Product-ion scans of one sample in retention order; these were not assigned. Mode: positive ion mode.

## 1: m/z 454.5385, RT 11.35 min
230.0566 = 25 / 231.0294 = 8 / 256.0484 = 10 / 286.1152 = 7 / 298.1443 = 5 / 435.2909 = 15 / 436.2657 = 100 / 437.2813 = 34 / 438.1870 = 15

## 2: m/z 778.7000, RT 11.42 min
266.0695 = 8 / 356.1228 = 44 / 357.1254 = 10 / 384.1221 = 20 / 385.0985 = 7 / 517.1869 = 29 / 518.2678 = 8 / 531.2186 = 4 / 545.1709 = 13 / 546.2351 = 7 / 617.1930 = 100 / 618.1909 = 32 / 619.1721 = 6 / 631.2825 = 6

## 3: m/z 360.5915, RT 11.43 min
175.1376 = 5 / 268.3053 = 100 / 269.2721 = 18 / 332.1399 = 10 / 342.1560 = 26 / 343.1374 = 7

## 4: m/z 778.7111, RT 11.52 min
266.0740 = 12 / 356.1258 = 32 / 357.1183 = 7 / 370.1118 = 4 / 374.1432 = 6 / 384.1678 = 20 / 385.1648 = 6 / 517.2007 = 28 / 518.1841 = 5 / 531.2976 = 6 / 545.2202 = 15 / 546.1656 = 5 / 559.1165 = 5 / 617.2169 = 100 / 618.2697 = 22 / 631.3138 = 6 / 697.2974 = 9 / 758.5374 = 6 / 759.3787 = 7 / 770.2823 = 10 / 776.3477 = 9

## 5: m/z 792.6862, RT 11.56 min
266.0934 = 10 / 298.0734 = 6 / 370.1690 = 31 / 371.1590 = 7 / 384.1364 = 47 / 385.1464 = 11 / 459.1530 = 6 / 531.1946 = 79 / 532.1741 = 28 / 545.2437 = 12 / 546.1607 = 4 / 549.2316 = 7 / 559.1581 = 68 / 560.1616 = 24 / 575.1876 = 4 / 631.2263 = 100 / 632.2076 = 36 / 633.2715 = 9 / 645.2435 = 42 / 646.2477 = 14

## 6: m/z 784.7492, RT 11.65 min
234.0846 = 8 / 244.1275 = 64 / 245.1387 = 10 / 262.0801 = 100 / 263.0929 = 9 / 280.1038 = 5 / 362.1231 = 14 / 441.1621 = 7 / 495.1794 = 8 / 523.1919 = 26 / 524.2111 = 10 / 541.1636 = 26 / 542.2091 = 4 / 623.1752 = 7 / 756.2670 = 6

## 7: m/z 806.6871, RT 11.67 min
266.0728 = 13 / 284.1179 = 5 / 384.1409 = 87 / 385.1752 = 29 / 386.1366 = 5 / 402.1017 = 8 / 545.2099 = 45 / 546.2155 = 11 / 645.2530 = 100 / 646.2520 = 41 / 647.2645 = 7

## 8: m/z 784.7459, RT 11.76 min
234.0713 = 13 / 244.1018 = 40 / 245.1398 = 6 / 262.0668 = 100 / 263.0808 = 9 / 362.1479 = 15 / 495.2268 = 7 / 523.1863 = 29 / 524.1783 = 9 / 541.1265 = 19 / 623.3198 = 8 / 756.2641 = 10

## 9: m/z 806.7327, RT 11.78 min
266.0819 = 16 / 284.0948 = 4 / 384.1570 = 79 / 385.1698 = 16 / 402.1762 = 5 / 545.2346 = 36 / 546.2042 = 9 / 645.2509 = 100 / 646.2227 = 30 / 647.2684 = 5

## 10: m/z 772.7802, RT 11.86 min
266.1044 = 9 / 284.0681 = 4 / 350.1650 = 37 / 351.1878 = 6 / 368.2425 = 4 / 384.1353 = 67 / 385.1057 = 18 / 511.2214 = 32 / 512.2390 = 10 / 545.1493 = 13 / 546.1477 = 4 / 611.2548 = 100 / 612.2697 = 33 / 613.2398 = 7 / 645.2577 = 47 / 646.2265 = 18

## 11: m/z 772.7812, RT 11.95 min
232.1040 = 4 / 266.0877 = 10 / 284.1447 = 4 / 350.1400 = 32 / 351.2158 = 6 / 384.1402 = 82 / 385.1552 = 21 / 386.1341 = 4 / 402.2294 = 5 / 511.2359 = 31 / 512.2517 = 9 / 545.2264 = 19 / 546.1228 = 5 / 611.2675 = 100 / 612.2374 = 28 / 645.2272 = 47 / 646.2584 = 17

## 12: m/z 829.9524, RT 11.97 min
244.1171 = 21 / 262.0604 = 21 / 523.2325 = 5 / 540.8092 = 4 / 541.1376 = 12 / 784.3314 = 100 / 785.2684 = 40

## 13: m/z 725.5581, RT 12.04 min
251.1281 = 5 / 377.2167 = 5 / 393.2713 = 4 / 395.2293 = 5 / 405.3391 = 15 / 417.3235 = 22 / 423.2679 = 12 / 435.2968 = 100 / 436.3054 = 22 / 453.3157 = 60 / 454.2735 = 12 / 689.5049 = 11 / 695.3409 = 5 / 707.2114 = 10 / 707.4699 = 13 / 708.1588 = 5 / 708.5341 = 6

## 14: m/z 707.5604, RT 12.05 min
249.1498 = 4 / 269.1993 = 10 / 295.1756 = 7 / 333.2194 = 5 / 349.2639 = 5 / 377.2538 = 14 / 399.2949 = 25 / 405.2428 = 15 / 417.3073 = 56 / 418.3008 = 15 / 423.2216 = 5 / 435.2616 = 100 / 436.2728 = 29 / 453.2486 = 13 / 454.2338 = 8 / 631.4465 = 15 / 671.3304 = 6 / 688.9592 = 13 / 689.4230 = 61 / 690.4796 = 38

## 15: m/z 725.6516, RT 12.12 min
251.1811 = 5 / 277.2026 = 4 / 405.3184 = 16 / 417.2740 = 17 / 418.3911 = 4 / 423.2771 = 9 / 435.2969 = 100 / 436.2775 = 24 / 453.2722 = 68 / 454.2581 = 14 / 689.4850 = 8 / 690.5068 = 5 / 695.4261 = 7 / 706.9111 = 5 / 707.4524 = 19 / 708.4854 = 8

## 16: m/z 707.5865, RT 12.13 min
251.1708 = 4 / 253.1838 = 4 / 265.1408 = 8 / 267.2321 = 6 / 269.1037 = 6 / 295.1699 = 9 / 331.2368 = 5 / 359.2463 = 7 / 377.2501 = 15 / 399.2656 = 19 / 400.2992 = 4 / 405.3009 = 13 / 407.2856 = 5 / 417.2811 = 54 / 418.3058 = 14 / 435.2566 = 100 / 436.2473 = 30 / 453.2513 = 9 / 454.2414 = 7 / 631.3417 = 9 / 671.5458 = 4 / 672.4963 = 6 / 689.3876 = 57 / 689.9761 = 11 / 690.3325 = 23 / 690.4875 = 8

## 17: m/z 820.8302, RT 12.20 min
266.1006 = 7 / 384.1244 = 20 / 385.1066 = 5 / 398.1482 = 52 / 399.1951 = 13 / 545.1688 = 10 / 559.2142 = 22 / 560.1649 = 6 / 659.2810 = 100 / 660.2321 = 28 / 661.2453 = 4

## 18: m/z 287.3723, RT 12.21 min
121.0091 = 5 / 135.1112 = 10 / 147.0718 = 8 / 149.1033 = 5 / 161.1123 = 19 / 163.1278 = 9 / 171.0727 = 5 / 173.1758 = 6 / 175.1129 = 60 / 176.0494 = 7 / 189.0982 = 14 / 199.1338 = 9 / 203.1189 = 22 / 204.0752 = 6 / 213.0923 = 12 / 217.1542 = 7 / 227.1617 = 5 / 231.1648 = 11 / 269.2144 = 100 / 270.1944 = 20

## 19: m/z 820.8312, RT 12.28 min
266.1322 = 5 / 280.0649 = 8 / 384.1552 = 31 / 385.1599 = 9 / 398.1772 = 65 / 399.1718 = 17 / 400.1436 = 6 / 545.2570 = 12 / 546.2001 = 4 / 559.2147 = 31 / 560.1417 = 7 / 659.2698 = 100 / 660.2609 = 34 / 661.2068 = 11

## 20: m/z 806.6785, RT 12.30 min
266.0880 = 11 / 284.0975 = 6 / 384.1698 = 88 / 385.1820 = 20 / 402.1862 = 9 / 435.3256 = 9 / 545.1843 = 33 / 546.2258 = 10 / 645.2639 = 100 / 646.2436 = 37 / 725.4348 = 17 / 726.3354 = 6 / 726.5331 = 5

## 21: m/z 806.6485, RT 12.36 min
266.0845 = 10 / 284.0989 = 5 / 384.1501 = 86 / 385.1601 = 23 / 402.2044 = 4 / 435.2873 = 11 / 545.2255 = 33 / 546.2274 = 11 / 645.2583 = 100 / 646.2566 = 32 / 647.2368 = 6 / 707.1993 = 5 / 725.4943 = 20 / 726.4676 = 8 / 787.3914 = 4

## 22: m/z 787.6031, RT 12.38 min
251.1638 = 5 / 263.1532 = 6 / 277.1892 = 5 / 291.1999 = 5 / 384.0825 = 4 / 393.2601 = 8 / 399.3296 = 10 / 405.2927 = 6 / 409.2762 = 15 / 410.3088 = 4 / 417.2790 = 16 / 423.3489 = 6 / 435.2775 = 100 / 436.3015 = 27 / 453.2847 = 30 / 671.4856 = 7 / 689.0481 = 4 / 689.4440 = 19 / 707.3798 = 54 / 708.4115 = 15

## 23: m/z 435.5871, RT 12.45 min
179.1469 = 8 / 193.0249 = 9 / 195.0900 = 23 / 197.1263 = 9 / 207.0930 = 9 / 209.1061 = 10 / 235.1120 = 8 / 239.2111 = 13 / 249.1532 = 13 / 251.1577 = 98 / 252.1799 = 21 / 263.1714 = 27 / 264.1414 = 8 / 265.1447 = 10 / 277.1755 = 100 / 278.1714 = 12 / 279.1805 = 12 / 289.1508 = 9 / 291.1704 = 14 / 303.1487 = 10 / 305.1841 = 9 / 315.2307 = 12 / 333.2626 = 9 / 341.1915 = 14 / 342.2418 = 8 / 345.1959 = 8 / 365.2305 = 17 / 375.2158 = 12 / 389.2536 = 11 / 393.2122 = 44 / 394.2795 = 12 / 399.2599 = 29 / 405.2851 = 86 / 406.3045 = 32 / 417.2788 = 68 / 418.2196 = 18

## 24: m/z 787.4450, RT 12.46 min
244.1673 = 7 / 262.1073 = 6 / 266.0825 = 7 / 364.2112 = 32 / 365.2372 = 9 / 384.1538 = 66 / 385.1536 = 12 / 402.2129 = 9 / 409.2814 = 7 / 417.2670 = 10 / 435.3028 = 45 / 453.2523 = 10 / 525.2688 = 22 / 526.2802 = 8 / 545.1798 = 12 / 625.2679 = 100 / 626.2407 = 32 / 627.3201 = 5 / 645.2739 = 48 / 646.2249 = 16 / 689.4041 = 7 / 707.3820 = 33

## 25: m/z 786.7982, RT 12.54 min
234.0952 = 6 / 244.0968 = 44 / 246.1770 = 12 / 262.0837 = 47 / 263.0435 = 11 / 266.0893 = 7 / 364.1982 = 31 / 365.1770 = 7 / 384.1262 = 57 / 385.1286 = 10 / 393.1505 = 6 / 399.2753 = 6 / 405.2380 = 8 / 409.2491 = 21 / 417.2740 = 17 / 435.2973 = 100 / 453.2163 = 23 / 523.2153 = 13 / 525.1766 = 28 / 541.1337 = 12 / 545.2235 = 18 / 623.2329 = 7 / 625.2726 = 86 / 626.2613 = 18 / 645.3295 = 33 / 646.2551 = 14 / 689.3076 = 26 / 706.3827 = 7 / 706.8988 = 13 / 707.4322 = 80 / 742.4688 = 6 / 756.1331 = 6 / 757.1057 = 6 / 767.2852 = 6 / 769.4078 = 9 / 784.2361 = 6

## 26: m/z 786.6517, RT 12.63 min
244.1083 = 24 / 251.1369 = 11 / 262.1232 = 35 / 263.1035 = 7 / 266.1100 = 7 / 277.2153 = 6 / 362.1052 = 5 / 364.2048 = 12 / 384.1509 = 40 / 385.1452 = 8 / 399.3285 = 9 / 409.2407 = 14 / 417.2644 = 15 / 434.7939 = 5 / 435.3016 = 100 / 441.2019 = 4 / 453.3297 = 23 / 523.2603 = 12 / 525.2725 = 15 / 541.0845 = 9 / 545.2091 = 6 / 625.2576 = 47 / 626.2968 = 17 / 645.2605 = 14 / 646.2831 = 4 / 689.3041 = 22 / 705.2634 = 15 / 706.3686 = 12 / 706.7672 = 8 / 707.3480 = 65 / 756.1329 = 5 / 784.3567 = 11

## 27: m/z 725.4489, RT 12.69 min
405.3101 = 17 / 417.2865 = 19 / 423.2715 = 9 / 435.3195 = 100 / 436.2928 = 13 / 453.2587 = 83 / 454.2893 = 16 / 695.4313 = 6 / 706.4010 = 4 / 707.2683 = 11 / 708.1269 = 5

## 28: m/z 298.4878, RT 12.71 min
107.1156 = 24 / 136.9749 = 79 / 199.9229 = 50 / 209.1471 = 33 / 213.0843 = 36 / 224.2417 = 49 / 229.1471 = 89 / 241.2855 = 84 / 242.0548 = 44 / 251.1167 = 49 / 254.1468 = 36 / 255.0787 = 75 / 256.0841 = 25 / 257.0532 = 24 / 261.3031 = 37 / 268.2180 = 42 / 278.2521 = 100 / 279.1157 = 63 / 280.0534 = 67 / 280.2491 = 34 / 280.9596 = 27 / 282.8695 = 50

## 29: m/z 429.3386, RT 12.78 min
241.1555 = 15 / 269.1202 = 11 / 285.1568 = 19 / 287.1326 = 40 / 288.1787 = 9 / 303.1776 = 9 / 304.2791 = 4 / 305.1429 = 9 / 309.2324 = 6 / 311.2842 = 9 / 313.1688 = 9 / 327.1668 = 6 / 341.1976 = 9 / 365.2982 = 10 / 383.2796 = 43 / 384.2959 = 8 / 393.2789 = 23 / 409.3180 = 9 / 410.2035 = 5 / 411.2868 = 100 / 412.2860 = 13

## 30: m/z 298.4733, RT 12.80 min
113.9330 = 28 / 130.9760 = 30 / 134.9908 = 16 / 151.0531 = 24 / 168.9280 = 56 / 171.0841 = 14 / 173.0630 = 51 / 195.1158 = 18 / 199.0531 = 15 / 223.0541 = 18 / 227.1155 = 28 / 240.1782 = 14 / 241.0326 = 62 / 252.9903 = 25 / 255.1441 = 43 / 268.2142 = 32 / 270.3030 = 31 / 278.1782 = 59 / 279.1526 = 100 / 280.9273 = 45

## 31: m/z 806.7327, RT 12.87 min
266.0908 = 15 / 284.1017 = 4 / 384.1709 = 89 / 385.1499 = 23 / 386.2343 = 5 / 402.1717 = 4 / 545.2059 = 37 / 546.2245 = 13 / 645.2444 = 100 / 646.2273 = 28 / 647.2866 = 6 / 725.1490 = 5

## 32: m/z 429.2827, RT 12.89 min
285.1854 = 6 / 311.2843 = 6 / 391.2325 = 4 / 409.2801 = 100 / 410.2732 = 42 / 411.2659 = 17

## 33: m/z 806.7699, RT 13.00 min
266.0553 = 9 / 384.1359 = 83 / 385.1116 = 17 / 386.1554 = 5 / 402.2142 = 5 / 545.2169 = 35 / 546.2264 = 12 / 645.2700 = 100 / 646.2317 = 34 / 647.2196 = 5

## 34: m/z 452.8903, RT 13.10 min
172.2194 = 6 / 184.2012 = 7 / 309.1146 = 7 / 310.3234 = 6 / 312.3851 = 100 / 313.3817 = 20 / 325.0987 = 8 / 411.1651 = 12 / 413.1810 = 9 / 435.3615 = 7

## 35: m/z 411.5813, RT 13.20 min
173.0764 = 6 / 175.0353 = 5 / 191.0667 = 31 / 213.0771 = 5 / 215.1369 = 9 / 227.0797 = 5 / 231.1299 = 5 / 267.1412 = 9 / 269.1136 = 7 / 393.2872 = 100 / 394.2643 = 28 / 395.2443 = 5

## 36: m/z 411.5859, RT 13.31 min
173.0784 = 4 / 175.1272 = 5 / 191.0736 = 16 / 213.1338 = 6 / 215.1524 = 10 / 231.1455 = 6 / 267.1014 = 6 / 269.1519 = 4 / 309.1478 = 6 / 323.2004 = 5 / 393.2769 = 100 / 394.2893 = 31

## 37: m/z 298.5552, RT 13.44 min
155.0768 = 22 / 166.1462 = 23 / 169.0880 = 42 / 171.0527 = 50 / 178.0840 = 27 / 180.0208 = 21 / 182.9923 = 54 / 185.0523 = 36 / 201.1158 = 19 / 207.2057 = 26 / 227.1190 = 66 / 228.9903 = 20 / 233.2249 = 48 / 243.1506 = 39 / 245.0844 = 22 / 253.0529 = 29 / 256.2037 = 93 / 257.2708 = 18 / 266.7407 = 21 / 270.2719 = 69 / 279.1857 = 100 / 280.0364 = 89 / 282.2398 = 23 / 285.2680 = 76 / 295.3343 = 17

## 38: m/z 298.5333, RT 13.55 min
101.9170 = 37 / 109.1158 = 23 / 116.0903 = 80 / 135.0841 = 25 / 141.9186 = 21 / 156.0527 = 20 / 159.0526 = 20 / 161.1468 = 46 / 173.1778 = 27 / 187.1139 = 13 / 189.2094 = 34 / 190.1797 = 34 / 213.1470 = 21 / 229.1968 = 100 / 242.2097 = 63 / 252.1792 = 21 / 253.3027 = 20 / 256.1588 = 54 / 257.2082 = 13 / 257.8655 = 34 / 261.1782 = 34 / 263.1604 = 76 / 279.2758 = 93 / 280.0360 = 81 / 289.3033 = 25

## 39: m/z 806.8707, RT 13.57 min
266.1049 = 9 / 284.1372 = 5 / 384.1409 = 78 / 385.1623 = 19 / 402.1418 = 4 / 545.2275 = 34 / 546.1877 = 12 / 645.2512 = 100 / 646.2307 = 30 / 790.5322 = 11

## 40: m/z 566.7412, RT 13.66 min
254.1053 = 5 / 341.2648 = 79 / 342.2900 = 25 / 385.7226 = 10 / 387.2134 = 100 / 387.7111 = 54 / 388.2264 = 47 / 415.0780 = 5 / 415.2658 = 5 / 433.1744 = 5 / 489.1311 = 6 / 507.2029 = 7

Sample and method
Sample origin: Fungi
Instrument: amaZon X
Preparation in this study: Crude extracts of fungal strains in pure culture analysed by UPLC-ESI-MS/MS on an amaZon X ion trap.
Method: UPLC-ESI-MS/MS, amaZon X
Material: crude extract of pure fungal culture
Setting: root endosphere isolate
Study: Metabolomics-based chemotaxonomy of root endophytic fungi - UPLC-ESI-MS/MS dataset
